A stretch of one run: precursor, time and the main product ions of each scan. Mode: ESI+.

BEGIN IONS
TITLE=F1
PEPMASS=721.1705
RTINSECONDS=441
331.193 5
324.201 5
309.185 7
298.171 5
286.176 4
279.842 7
270.710 5
265.164 17
254.140 8
243.152 12
232.129 7
222.140 4
221.139 25
221.117 5
210.118 10
199.125 24
190.119 10
188.104 20
178.119 6
177.113 58
173.099 5
168.106 15
167.093 5
166.090 19
157.087 5
155.098 34
149.084 4
146.093 36
144.076 11
134.088 4
133.085 100
131.069 5
124.080 39
117.091 18
113.059 5
102.067 33
END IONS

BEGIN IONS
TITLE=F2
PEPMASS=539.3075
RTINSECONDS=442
418.219 4
291.120 7
249.196 6
175.061 5
174.058 62
156.101 16
146.063 10
128.106 14
119.070 5
118.068 100
100.111 5
END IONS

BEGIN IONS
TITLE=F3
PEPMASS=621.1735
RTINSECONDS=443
309.191 5
265.164 15
254.143 5
243.152 14
232.130 7
221.139 31
212.134 5
210.116 8
199.125 24
190.120 13
188.103 11
178.115 4
177.112 66
168.107 16
166.090 13
155.099 32
146.093 37
144.077 10
134.089 5
133.085 100
131.069 7
124.080 53
117.090 7
102.066 37
END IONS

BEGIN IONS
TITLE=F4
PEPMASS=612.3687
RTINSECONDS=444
610.675 8
610.342 14
610.006 14
309.192 8
265.164 12
254.142 6
243.151 15
232.130 9
221.139 30
212.132 4
210.117 8
199.126 23
190.120 7
188.103 13
178.116 5
177.113 57
175.097 5
168.107 20
166.090 17
155.099 39
146.093 33
144.076 11
134.089 5
133.085 100
131.069 7
124.080 51
117.090 8
111.072 4
102.066 36
END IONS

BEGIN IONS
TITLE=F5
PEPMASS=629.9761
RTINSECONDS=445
309.191 6
287.174 4
265.165 16
254.143 7
243.151 13
232.129 8
221.139 27
212.133 5
210.117 12
199.125 24
190.121 8
188.103 12
178.115 5
177.112 69
175.097 5
168.107 22
166.090 13
155.099 34
146.093 39
144.076 13
134.088 5
133.085 100
131.070 7
124.080 53
117.091 9
102.066 41
END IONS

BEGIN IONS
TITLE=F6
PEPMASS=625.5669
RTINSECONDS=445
309.190 8
287.175 5
265.164 15
254.143 5
243.153 12
232.130 8
221.138 30
212.132 6
210.116 9
199.126 22
190.119 10
188.103 13
178.115 5
177.112 64
175.097 5
168.107 20
166.090 17
155.099 32
146.093 34
144.076 14
134.089 6
133.085 100
131.070 5
124.080 45
117.091 8
102.066 36
END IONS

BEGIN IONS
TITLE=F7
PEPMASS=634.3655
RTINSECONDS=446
298.169 5
265.165 13
265.147 5
254.144 9
243.152 10
235.793 5
232.130 10
221.139 33
221.118 5
212.134 4
210.117 10
199.126 22
190.120 11
188.103 18
177.112 57
168.107 15
166.090 20
155.099 30
146.093 28
144.077 18
134.088 6
133.086 100
131.070 5
124.080 45
117.090 8
102.066 39
END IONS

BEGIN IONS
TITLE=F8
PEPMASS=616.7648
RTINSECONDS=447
353.216 5
309.192 7
276.157 5
265.166 16
254.143 10
243.151 13
232.130 9
221.139 32
212.133 4
210.115 9
199.125 29
190.121 14
188.104 19
177.113 68
175.097 4
168.107 20
166.090 26
155.098 29
146.093 36
144.077 20
134.088 8
133.085 100
131.070 12
124.080 51
117.090 13
102.067 53
END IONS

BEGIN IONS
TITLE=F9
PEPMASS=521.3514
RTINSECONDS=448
267.153 7
255.207 6
174.058 6
157.105 7
156.101 100
129.110 7
128.106 96
118.067 9
100.111 11
END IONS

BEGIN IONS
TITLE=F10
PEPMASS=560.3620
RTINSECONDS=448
433.261 4
400.264 9
301.159 6
288.208 9
273.163 15
177.112 17
176.055 5
175.061 9
174.059 96
156.101 10
155.099 9
146.093 14
146.063 14
133.085 45
128.106 8
124.080 32
119.070 5
118.068 100
117.090 4
102.066 37
100.111 14
END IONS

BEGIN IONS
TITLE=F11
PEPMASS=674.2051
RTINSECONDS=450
446.299 6
428.318 4
328.248 4
309.191 5
287.176 7
276.156 4
265.165 15
258.151 5
254.143 5
243.151 12
234.142 4
232.132 10
221.139 29
212.133 7
210.118 7
199.125 21
190.120 13
188.103 17
178.115 6
177.113 58
175.096 7
168.107 22
166.090 13
155.099 27
146.093 35
144.077 10
134.089 7
133.085 100
131.070 8
124.080 49
117.092 8
113.059 4
102.067 34
END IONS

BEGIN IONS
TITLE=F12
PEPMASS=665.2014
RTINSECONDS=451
490.667 8
490.170 9
489.672 18
489.172 17
488.671 19
474.193 11
473.689 15
370.785 6
309.191 7
287.178 6
265.164 17
254.143 5
243.152 16
232.129 5
221.138 30
212.135 6
210.114 5
199.125 25
190.119 9
188.103 6
177.113 56
175.095 7
168.107 17
166.090 10
155.099 36
146.093 30
144.076 10
134.090 6
133.085 100
131.071 9
124.080 49
117.090 12
102.066 35
END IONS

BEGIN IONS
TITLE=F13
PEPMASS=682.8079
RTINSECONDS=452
451.290 5
428.312 10
397.245 5
338.210 5
309.194 7
287.173 5
279.842 6
265.166 14
257.814 4
254.142 6
243.151 28
232.130 7
222.141 4
221.139 38
212.132 7
210.117 6
199.125 34
193.112 4
190.121 10
188.103 10
177.112 79
168.107 20
166.090 11
164.103 4
155.098 34
146.093 37
144.076 11
134.089 8
133.085 100
131.069 7
124.080 50
117.090 12
102.066 35
END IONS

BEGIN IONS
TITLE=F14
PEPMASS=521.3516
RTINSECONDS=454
394.253 6
273.164 8
249.196 8
175.062 5
174.059 82
156.101 10
146.063 12
128.106 7
120.064 4
119.070 5
118.068 100
100.111 13
END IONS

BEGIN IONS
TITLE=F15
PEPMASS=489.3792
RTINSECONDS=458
369.294 5
368.291 33
249.196 12
241.191 14
213.196 6
156.101 10
128.106 16
101.114 6
100.111 100
END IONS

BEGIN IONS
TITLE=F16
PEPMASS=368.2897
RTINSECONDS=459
282.103 10
281.100 100
196.065 4
195.063 68
100.111 11
END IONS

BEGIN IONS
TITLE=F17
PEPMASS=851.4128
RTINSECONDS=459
851.411 68
763.367 7
762.366 15
663.299 20
645.289 8
635.303 9
564.231 8
546.222 10
536.199 14
518.188 10
514.302 6
437.131 12
435.153 10
419.121 15
417.271 11
415.233 7
397.223 9
336.084 13
328.224 26
308.087 8
302.063 6
288.134 16
270.124 15
260.140 7
249.073 14
229.155 38
227.176 13
221.078 14
201.160 18
199.180 9
189.123 10
160.095 11
159.092 100
133.085 8
130.064 18
100.111 9
END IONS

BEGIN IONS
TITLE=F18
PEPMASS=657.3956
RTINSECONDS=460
353.216 7
309.193 9
287.177 5
276.153 4
265.165 13
254.142 8
243.152 18
232.129 11
221.138 33
212.133 7
210.115 12
199.125 21
193.112 4
190.121 13
188.104 16
178.116 4
177.112 78
175.098 6
168.107 22
166.090 19
161.117 5
155.099 30
146.093 48
144.077 21
134.089 5
133.085 100
131.069 9
124.080 66
117.090 11
102.066 48
END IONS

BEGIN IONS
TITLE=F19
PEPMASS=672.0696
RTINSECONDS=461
309.192 7
265.164 15
254.143 5
243.152 14
232.130 9
221.138 30
212.133 9
210.117 9
207.787 4
199.125 20
193.110 5
190.121 14
188.104 15
178.115 5
177.112 68
175.097 8
168.107 17
166.090 16
155.098 26
149.083 5
146.094 33
144.076 13
133.085 100
131.069 6
124.080 46
117.090 13
102.066 48
END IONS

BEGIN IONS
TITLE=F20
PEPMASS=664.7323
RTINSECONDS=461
353.216 7
309.194 4
265.166 16
254.142 9
243.151 11
234.146 6
232.130 11
221.139 31
221.120 5
212.133 7
210.116 12
199.126 19
191.768 4
190.121 10
188.102 11
178.115 6
177.112 67
175.097 5
168.107 21
166.090 22
155.099 25
146.093 48
144.076 28
134.089 5
133.085 100
131.070 6
124.080 59
117.091 12
102.066 38
END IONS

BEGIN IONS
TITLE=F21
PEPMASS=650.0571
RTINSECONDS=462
254.141 5
232.129 7
221.140 10
221.116 4
210.116 12
199.127 5
190.120 5
188.104 12
178.116 4
177.113 33
168.107 13
166.090 27
155.098 11
146.093 29
144.076 32
134.088 7
133.085 100
131.070 6
124.080 51
117.090 11
113.058 5
102.066 64
END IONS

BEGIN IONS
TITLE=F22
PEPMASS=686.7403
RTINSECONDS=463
683.630 5
232.128 7
221.139 10
190.121 5
188.102 10
177.112 49
173.099 5
168.107 8
166.090 20
165.081 5
157.084 4
155.099 13
146.093 34
144.077 18
134.090 5
133.085 100
131.068 6
124.080 60
117.090 13
113.058 6
111.073 8
102.066 55
END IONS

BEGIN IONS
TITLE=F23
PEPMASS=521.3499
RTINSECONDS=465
400.264 5
273.163 9
249.195 5
157.105 7
156.101 100
133.086 10
129.109 5
128.106 86
124.080 6
118.068 5
102.066 8
100.111 6
END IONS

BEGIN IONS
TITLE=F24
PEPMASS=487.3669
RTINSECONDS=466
368.290 7
273.163 6
241.192 6
215.214 4
157.107 4
156.102 72
133.085 7
128.106 100
124.082 5
102.065 9
100.111 24
END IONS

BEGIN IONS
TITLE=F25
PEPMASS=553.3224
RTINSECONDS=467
287.180 4
286.177 9
273.193 6
221.140 6
199.126 5
177.113 41
176.055 4
175.062 4
174.058 38
168.107 11
166.090 9
156.102 9
155.099 19
146.093 31
146.062 5
144.076 11
143.082 6
134.088 8
133.085 98
131.068 6
129.101 16
128.106 11
124.080 94
118.068 49
117.089 11
111.072 10
104.052 5
102.066 100
END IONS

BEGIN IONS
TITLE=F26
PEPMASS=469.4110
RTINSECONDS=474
342.311 4
283.202 4
255.207 5
215.212 7
157.105 7
156.101 90
129.109 6
128.106 100
100.111 14
END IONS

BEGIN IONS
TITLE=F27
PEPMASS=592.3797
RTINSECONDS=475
592.380 15
574.370 8
538.347 13
520.338 5
508.339 16
255.136 5
254.144 6
225.123 6
221.139 7
210.115 5
190.121 6
188.103 6
177.112 35
168.107 13
166.090 13
155.098 14
146.093 34
144.077 21
134.088 5
133.086 100
131.069 7
130.086 4
128.070 9
124.080 68
117.090 13
115.074 7
113.059 4
110.058 7
102.066 80
END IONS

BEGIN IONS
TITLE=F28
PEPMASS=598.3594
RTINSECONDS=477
221.139 8
210.116 5
199.125 4
190.119 5
188.103 12
177.112 39
171.113 7
168.107 10
166.090 15
155.099 16
146.093 37
144.076 17
143.117 8
134.088 6
133.085 100
131.069 6
124.080 77
117.090 13
113.059 5
111.072 8
104.052 4
102.066 87
END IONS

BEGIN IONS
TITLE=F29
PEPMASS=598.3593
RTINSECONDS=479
598.362 15
265.165 6
243.152 9
221.139 21
210.116 7
199.126 15
190.120 10
188.103 11
178.116 4
177.112 50
175.096 4
171.112 4
168.107 19
166.091 9
155.099 27
146.094 44
144.077 12
143.117 7
134.088 5
133.085 100
131.070 7
124.080 76
117.090 12
113.059 5
111.072 4
104.051 5
102.066 62
END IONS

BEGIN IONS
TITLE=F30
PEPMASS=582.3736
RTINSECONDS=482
532.840 5
430.325 5
373.207 6
302.170 15
284.196 11
232.131 4
231.134 7
221.138 8
213.160 8
185.165 7
185.127 7
185.092 6
177.112 35
171.113 15
168.106 12
166.091 11
155.099 30
147.114 4
146.093 27
144.075 5
143.116 24
143.081 10
140.071 4
134.088 11
133.086 100
131.069 11
129.102 6
124.080 84
117.090 15
115.074 5
111.072 7
102.066 98
END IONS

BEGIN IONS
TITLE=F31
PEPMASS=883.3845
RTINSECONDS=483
883.382 47
794.339 11
695.271 14
677.257 7
596.205 6
554.207 8
469.104 8
453.313 8
452.310 29
451.093 11
443.172 8
431.331 26
430.328 100
417.272 10
397.225 6
368.057 8
328.223 20
288.134 9
281.043 7
257.095 7
253.052 7
229.155 27
227.175 9
204.134 7
201.160 14
177.111 8
160.096 8
159.092 59
147.112 20
133.086 22
130.086 9
130.065 19
129.102 6
124.080 6
117.090 10
102.066 9
END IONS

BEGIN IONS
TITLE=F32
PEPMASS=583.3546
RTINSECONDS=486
583.356 31
569.357 9
533.822 4
526.816 4
498.303 5
302.154 6
286.177 8
265.164 7
254.143 6
243.151 4
232.130 5
221.139 16
210.116 8
199.126 12
190.120 9
188.104 12
177.112 51
175.097 4
171.113 12
168.107 18
166.090 17
155.099 21
146.093 36
144.077 16
143.117 11
134.089 7
133.085 100
131.070 5
124.080 63
117.090 13
111.071 5
104.051 10
102.066 60
99.079 6
END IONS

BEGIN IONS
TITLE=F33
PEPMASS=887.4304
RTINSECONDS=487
799.385 32
798.384 58
700.321 16
699.316 53
683.307 12
682.309 33
681.306 91
573.222 22
572.217 79
555.211 29
554.207 100
472.175 23
471.170 89
455.160 18
444.176 25
443.175 75
437.150 45
425.154 19
417.270 40
354.114 15
328.224 35
285.092 27
257.096 72
229.155 43
201.159 23
189.123 12
177.112 25
166.091 13
160.095 15
159.092 89
146.092 13
144.077 13
133.086 49
130.065 30
124.080 22
102.066 18
END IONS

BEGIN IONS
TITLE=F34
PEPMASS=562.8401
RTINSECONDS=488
562.842 37
549.347 7
548.843 11
513.312 7
506.801 4
506.299 7
492.301 4
456.783 8
373.211 7
302.172 7
265.164 6
243.151 5
232.130 7
221.139 15
210.117 6
203.122 5
199.125 13
190.121 6
188.103 9
185.093 5
178.115 4
177.113 54
168.107 16
166.091 12
155.099 31
146.093 48
144.076 16
143.081 8
134.089 5
133.086 100
131.070 7
124.080 60
117.090 13
104.051 8
102.066 64
END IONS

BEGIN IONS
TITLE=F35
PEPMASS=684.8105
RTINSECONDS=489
683.143 5
682.888 6
472.686 4
354.203 10
326.208 6
255.135 19
254.143 4
221.138 5
210.116 8
190.121 6
188.103 6
184.097 13
177.113 39
175.097 5
168.106 15
166.090 14
156.101 9
155.099 13
146.093 29
144.077 21
133.086 100
131.069 8
124.080 51
117.089 14
115.074 5
113.059 5
111.072 5
102.067 59
99.079 5
END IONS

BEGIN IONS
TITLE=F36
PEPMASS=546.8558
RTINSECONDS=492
546.857 32
533.359 6
532.857 6
497.320 5
490.314 6
373.210 5
296.194 4
287.179 7
265.164 8
243.152 6
232.128 5
231.133 5
221.138 14
213.159 8
210.116 7
199.126 14
190.119 8
188.104 10
185.164 5
178.116 5
177.112 45
174.059 20
168.107 18
166.091 11
155.099 34
146.093 39
144.077 14
143.080 5
134.088 5
133.085 100
131.070 8
124.080 64
118.067 7
117.090 11
111.072 4
102.066 63
END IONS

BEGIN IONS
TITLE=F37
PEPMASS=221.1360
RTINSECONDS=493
219.092 13
206.084 11
144.063 10
143.060 100
130.039 31
116.049 6
102.033 12
END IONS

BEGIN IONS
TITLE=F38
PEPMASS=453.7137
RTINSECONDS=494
327.137 5
311.140 5
299.140 7
283.146 6
256.190 12
247.144 6
228.196 13
203.139 7
159.092 27
137.078 7
136.075 100
132.081 8
130.064 4
129.101 13
121.084 6
120.080 54
119.049 9
END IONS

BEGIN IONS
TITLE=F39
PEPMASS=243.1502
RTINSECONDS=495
240.230 15
199.223 20
198.223 45
176.985 14
172.108 22
166.994 9
161.011 12
157.075 8
154.073 30
153.046 8
152.059 12
150.972 11
145.092 11
142.040 9
134.983 10
132.082 10
129.013 8
126.956 11
126.049 11
123.062 9
123.019 13
123.006 8
122.095 10
120.080 41
116.985 8
116.058 13
109.099 8
108.989 8
106.071 17
105.068 100
103.980 8
103.054 25
101.059 10
100.073 9
98.060 39
96.956 9
END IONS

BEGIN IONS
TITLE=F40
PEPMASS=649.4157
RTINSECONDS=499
246.134 36
221.138 9
210.116 6
190.121 7
188.103 13
177.112 35
168.107 11
166.090 17
155.098 15
146.093 30
144.076 18
134.089 4
133.085 100
131.071 4
124.080 60
117.090 10
115.074 5
102.066 58
99.079 4
END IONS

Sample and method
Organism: Photorhabdus or Xenorhabdus
Acquired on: impact
Preparation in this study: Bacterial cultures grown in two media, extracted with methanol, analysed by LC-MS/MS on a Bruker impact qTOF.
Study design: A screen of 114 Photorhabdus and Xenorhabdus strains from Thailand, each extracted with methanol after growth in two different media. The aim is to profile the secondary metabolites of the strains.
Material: bacterial culture extract
Method: Bruker impact qTOF LC-MS/MS
Extract: methanol
Data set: PhotoXeno Thai screen
Keywords: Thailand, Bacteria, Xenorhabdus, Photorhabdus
